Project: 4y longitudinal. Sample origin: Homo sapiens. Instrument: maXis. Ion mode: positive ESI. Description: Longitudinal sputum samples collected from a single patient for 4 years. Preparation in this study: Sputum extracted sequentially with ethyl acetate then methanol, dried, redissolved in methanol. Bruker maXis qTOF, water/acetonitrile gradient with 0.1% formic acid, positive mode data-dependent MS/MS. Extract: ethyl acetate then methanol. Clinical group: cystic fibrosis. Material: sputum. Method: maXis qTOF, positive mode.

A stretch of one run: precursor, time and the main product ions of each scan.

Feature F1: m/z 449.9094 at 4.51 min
104.0562(91%),
105.0581(54%),
247.0942(70%),
278.7768(62%),
311.1331(55%),
324.6589(56%),
334.8537(53%),
335.8377(52%),
339.1026(52%),
346.1608(53%),
361.1343(52%),
370.8926(78%),
376.3823(55%),
389.6991(54%),
399.7660(54%),
405.9695(60%),
445.7410(55%),
446.2475(100%)

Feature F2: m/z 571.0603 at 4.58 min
185.9893(59%),
202.1298(53%),
209.9396(52%),
229.1228(100%),
308.7015(66%),
326.1811(67%),
346.1904(51%),
350.1379(50%),
362.9444(56%),
413.2762(53%),
428.8224(54%),
429.7873(51%),
455.3323(54%),
470.5676(52%),
493.1434(54%),
528.0081(56%),
531.8106(60%),
531.8748(61%)

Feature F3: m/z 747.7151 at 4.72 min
229.0685(100%),
246.0907(94%),
248.0932(55%),
333.1299(75%),
342.2285(52%),
386.1868(52%),
578.1651(54%),
630.2677(57%),
644.7495(58%),
646.3727(55%),
657.1899(51%),
659.4213(67%),
660.3723(63%),
666.0356(60%),
676.3166(50%),
742.0338(66%),
744.3831(53%),
747.7099(53%)

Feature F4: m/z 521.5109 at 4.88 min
101.0719(52%),
182.1310(52%),
245.1864(51%),
354.8984(66%),
372.0089(43%),
403.8550(60%),
435.8239(50%),
440.8197(45%),
442.4831(47%),
445.2559(48%),
451.4879(100%),
452.0132(47%),
456.8431(63%),
473.8111(49%),
498.4773(51%),
498.5063(55%),
507.5121(56%),
508.4953(47%)

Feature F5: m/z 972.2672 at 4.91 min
136.0740(50%),
253.1202(100%),
254.1268(33%),
276.1248(34%),
284.1356(37%),
418.7114(34%),
447.1855(36%),
529.2366(58%),
658.3026(42%),
672.8209(53%),
677.2796(34%),
677.3193(33%),
809.1663(42%),
858.0721(32%),
876.6934(40%),
885.7857(37%),
886.1530(33%),
916.9746(34%)

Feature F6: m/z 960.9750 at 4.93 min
173.1266(59%),
220.1419(69%),
409.1597(69%),
531.9437(76%),
538.2784(100%),
631.3674(58%),
642.8558(65%),
678.3781(61%),
700.7135(78%),
758.8035(72%),
795.0190(81%),
803.4247(58%),
814.7977(73%),
836.7180(58%),
839.6393(73%),
842.1613(70%),
858.5794(85%),
896.0923(76%)

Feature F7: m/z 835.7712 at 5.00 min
129.1020(32%),
161.1059(42%),
203.1018(100%),
211.1467(36%),
332.2113(32%),
498.7545(35%),
559.2808(30%),
567.3248(30%),
567.8369(30%),
616.3259(29%),
628.0363(40%),
667.3563(34%),
671.4058(29%),
681.2216(38%),
704.6491(45%),
752.7085(29%),
788.8527(31%),
820.4257(32%)

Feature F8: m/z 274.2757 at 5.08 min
102.0905(52%),
103.0968(18%),
106.0875(36%),
107.0935(20%),
118.9463(19%),
140.9181(18%),
146.9975(19%),
158.9331(20%),
170.9617(27%),
189.9348(23%),
195.9138(20%),
207.9460(19%),
221.9379(20%),
222.9323(20%),
240.9387(20%),
256.2623(92%),
257.2672(37%),
274.2777(100%)

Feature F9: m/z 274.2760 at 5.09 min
102.0922(21%),
106.0874(55%),
110.0694(13%),
134.9431(26%),
140.9222(22%),
152.9519(14%),
158.9276(23%),
183.9458(15%),
204.8866(14%),
212.2388(19%),
212.9261(17%),
217.9299(17%),
230.2504(21%),
234.9594(21%),
256.2663(47%),
257.2622(16%),
258.2817(15%),
274.2761(100%)

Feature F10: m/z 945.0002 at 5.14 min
189.0937(40%),
199.1866(40%),
201.0842(49%),
206.1019(58%),
226.1142(46%),
233.1226(44%),
361.1873(45%),
413.2681(61%),
458.2033(40%),
469.1914(41%),
623.3817(60%),
677.8287(43%),
697.1935(45%),
771.5921(41%),
786.6910(44%),
814.6159(41%),
907.6872(64%),
944.9986(100%)

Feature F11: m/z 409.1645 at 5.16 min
167.0017(12%),
198.9142(10%),
219.1184(9%),
251.9291(10%),
274.8946(10%),
278.8831(9%),
292.9082(10%),
296.2382(10%),
302.8446(10%),
304.9088(9%),
319.8715(10%),
320.8689(10%),
335.8560(12%),
350.8856(15%),
352.8781(20%),
370.8868(18%),
379.0938(11%),
409.1655(100%)

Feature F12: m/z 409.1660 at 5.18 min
164.0291(10%),
242.9168(9%),
256.8864(11%),
266.9361(12%),
282.8489(10%),
288.9633(9%),
301.9136(10%),
316.8484(12%),
317.2039(10%),
327.8690(9%),
332.8774(14%),
339.2198(14%),
345.9017(14%),
350.8775(14%),
361.8765(9%),
370.8840(16%),
386.9029(10%),
409.1667(100%)
